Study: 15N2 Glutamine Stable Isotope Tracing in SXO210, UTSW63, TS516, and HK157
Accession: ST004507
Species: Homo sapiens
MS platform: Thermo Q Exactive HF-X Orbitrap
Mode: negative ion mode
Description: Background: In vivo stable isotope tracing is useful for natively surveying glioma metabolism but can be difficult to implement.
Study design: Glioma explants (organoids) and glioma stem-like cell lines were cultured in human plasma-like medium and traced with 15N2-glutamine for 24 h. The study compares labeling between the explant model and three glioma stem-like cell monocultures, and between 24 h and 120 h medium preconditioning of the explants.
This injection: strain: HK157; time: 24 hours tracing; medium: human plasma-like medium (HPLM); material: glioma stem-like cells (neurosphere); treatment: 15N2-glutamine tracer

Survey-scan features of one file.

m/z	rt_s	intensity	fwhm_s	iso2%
104.035	484	1.3e6	3	-
229.048	486	3.1e6	12	-
214.049	486	2.2e6	5	-
78.959	486	1.2e6	5	-
169.016	487	1.9e6	17	-
242.080	488	4.2e6	8	-
168.043	488	4.1e6	8	-
119.035	488	2.3e6	7	-
306.077	489	6.5e7	8	4
104.035	489	6.5e6	7	-
272.089	489	2.5e6	8	-
101.061	489	2.0e6	17	-
328.059	490	3.3e6	10	5
344.033	490	1.4e6	10	8
229.048	491	2.9e6	9	-
146.046	492	4.7e7	3	-
128.035	492	4.0e6	5	-
102.056	492	3.8e6	3	-
131.083	492	8.4e5	7	-
174.088	492	8.4e5	8	-
155.002	495	2.4e6	5	-
146.046	496	1.2e8	8	1
102.056	496	1.0e7	5	-
128.035	496	9.5e6	8	-
147.049	496	6.8e6	7	-
152.002	496	3.3e6	5	-
353.037	496	1.4e6	8	6
331.055	496	1.3e6	6	6
315.081	497	4.7e6	6	2
168.028	497	2.1e6	9	-
337.063	497	1.7e6	6	-
375.019	497	1.3e6	7	6
359.045	497	9.0e5	8	-
102.056	498	1.0e7	8	-
171.041	498	1.8e6	9	-
146.046	499	5.6e7	3	-
132.030	499	9.2e6	3	-
94.981	500	2.0e6	13	-
88.040	502	3.2e6	13	-
132.030	503	5.5e7	8	1
88.041	503	4.6e6	5	-
287.050	504	3.3e6	6	-
136.015	504	1.4e6	23	-
94.981	504	1.4e6	3	-
88.040	505	5.3e6	6	-
154.012	505	9.9e5	7	-
132.002	505	9.1e5	9	-
172.958	509	1.4e6	12	-
329.031	510	2.9e6	12	1
141.017	512	2.4e6	21	-
172.958	512	1.6e6	13	-
208.935	512	1.2e6	7	-
119.035	513	3.2e6	22	-
188.057	513	2.3e6	4	-
73.030	513	1.5e6	5	-
140.012	516	7.2e6	5	-
78.959	516	2.1e6	4	-
188.057	517	5.5e6	5	1
261.073	518	1.4e6	8	-
179.056	518	1.1e6	4	-
78.959	519	2.9e6	8	-
101.061	519	2.1e6	26	-
161.046	519	1.8e6	14	-
121.030	520	1.9e6	7	-
217.030	520	1.4e6	5	-
179.056	521	1.5e7	5	-
165.019	521	7.3e6	17	-
343.995	521	2.0e6	10	-
169.016	521	9.4e5	24	-
361.008	523	9.2e5	9	-
215.033	524	9.7e6	7	32
283.030	524	1.6e6	9	4
94.981	524	1.5e6	7	-
136.015	524	1.4e6	6	-
183.016	524	1.2e6	7	-
179.056	525	2.1e7	6	1
239.077	525	1.0e7	9	2
367.106	525	2.0e6	8	-
315.042	526	1.4e7	17	1
88.040	527	1.8e6	5	-
174.041	528	9.3e7	6	1
130.051	530	4.4e6	5	-
141.017	530	2.4e6	16	-
78.959	531	3.7e6	5	-
88.040	531	2.0e6	5	-
73.029	531	1.3e6	7	-
173.997	531	1.2e6	7	-
130.051	532	4.6e6	10	-
174.083	532	1.2e6	8	-
210.029	533	3.7e6	8	-
94.981	533	1.7e6	5	-
333.060	534	1.6e6	7	-
136.015	534	1.4e6	19	-
221.060	535	7.2e6	9	4
78.959	535	4.5e6	7	-
167.997	535	2.6e6	7	-
88.040	535	1.2e6	5	-
445.054	535	1.0e6	9	-
165.019	536	2.9e6	22	-
73.030	536	1.5e6	10	-
